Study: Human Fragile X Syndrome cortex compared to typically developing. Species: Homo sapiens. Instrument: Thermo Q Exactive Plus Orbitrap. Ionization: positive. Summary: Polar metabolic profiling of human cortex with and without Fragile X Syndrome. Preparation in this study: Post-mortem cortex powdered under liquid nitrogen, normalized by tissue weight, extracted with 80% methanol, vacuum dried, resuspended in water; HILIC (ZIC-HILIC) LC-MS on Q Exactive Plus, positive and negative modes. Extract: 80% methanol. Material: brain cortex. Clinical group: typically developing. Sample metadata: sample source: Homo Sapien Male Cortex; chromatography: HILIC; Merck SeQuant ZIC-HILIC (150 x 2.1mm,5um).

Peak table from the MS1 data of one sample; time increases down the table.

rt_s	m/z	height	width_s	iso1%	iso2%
373	239.139	4.6e5	69	-	-
373	106.050	3.1e5	16	-	-
373	688.546	2.1e5	7	-	-
373	267.155	1.8e5	20	-	-
373	509.160	1.7e5	12	-	-
373	721.524	1.6e5	23	-	-
373	162.022	1.3e5	25	-	-
373	288.228	1.1e5	22	-	-
373	199.063	1.0e5	19	-	-
373	212.087	1.0e5	20	-	-
373	157.097	6.1e4	17	-	-
374	114.092	6.4e5	160	-	-
374	722.244	1.7e5	14	-	-
374	75.027	1.6e5	22	-	-
374	721.239	1.6e5	25	-	-
374	284.134	1.4e5	39	-	-
374	428.275	1.0e5	16	-	-
374	94.040	8.3e4	16	-	-
374	136.043	6.4e4	9	-	-
374	245.090	5.6e4	12	-	-
376	125.071	6.5e5	22	-	-
376	115.123	5.4e5	147	-	-
376	194.117	5.1e5	73	-	-
376	205.118	4.3e5	20	-	-
376	184.181	3.1e5	96	-	-
376	185.165	2.9e5	26	-	-
376	343.168	2.5e5	22	-	-
376	113.048	2.2e5	19	-	-
376	297.105	2.2e5	27	-	-
376	95.024	1.8e5	19	-	-
376	230.113	8.9e4	14	-	-
376	205.082	8.4e4	17	-	-
376	215.094	5.8e4	12	-	-
377	222.097	6.6e5	33	-	-
377	170.970	2.8e5	22	-	-
377	631.336	2.4e5	27	-	-
377	631.294	2.2e5	17	-	-
377	721.382	1.8e5	16	-	-
377	357.151	1.5e5	17	-	-
377	606.082	1.4e5	12	-	-
